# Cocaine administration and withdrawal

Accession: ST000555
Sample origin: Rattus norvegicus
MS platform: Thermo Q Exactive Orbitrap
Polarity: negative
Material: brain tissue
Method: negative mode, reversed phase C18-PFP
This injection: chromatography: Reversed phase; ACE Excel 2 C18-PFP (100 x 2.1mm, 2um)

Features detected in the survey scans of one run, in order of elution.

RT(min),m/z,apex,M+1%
0.68,583.8,1.5e4,-
0.68,964.1,1.4e4,-
0.68,898.4,1.4e4,-
0.68,883.7,1.3e4,-
0.68,639.5,1.1e4,-
0.69,382.1,3.1e4,-
0.69,157.1,3.1e4,-
0.69,418.9,3.1e4,-
0.69,450.0,2.6e4,-
0.69,598.9,2.6e4,-
0.69,699.8,2.5e4,-
0.69,611.9,2.5e4,-
0.69,306.1,2.4e4,-
0.69,223.0,2.4e4,-
0.69,246.9,2.0e4,-
0.69,621.9,2.0e4,-
0.69,417.9,1.9e4,-
0.69,846.8,1.8e4,-
0.69,768.9,1.8e4,-
0.69,599.9,1.8e4,-
0.69,264.1,1.8e4,-
0.69,250.1,1.7e4,-
0.69,539.0,1.5e4,-
0.69,725.9,1.2e4,-
0.69,228.1,2.6e4,-
0.69,175.1,2.5e4,-
0.69,153.0,2.3e4,-
0.69,151.1,2.1e4,-
0.69,719.9,2.1e4,-
0.69,274.1,1.8e4,-
0.69,362.0,1.7e4,-
0.69,282.1,1.6e4,-
0.69,369.9,1.5e4,-
0.69,425.9,1.0e4,-
0.70,354.0,3.7e4,-
0.70,375.0,3.6e4,-
0.70,514.2,8.9e3,-
0.71,379.0,2.7e4,-
0.71,563.0,2.4e4,-
0.71,578.8,2.2e4,-
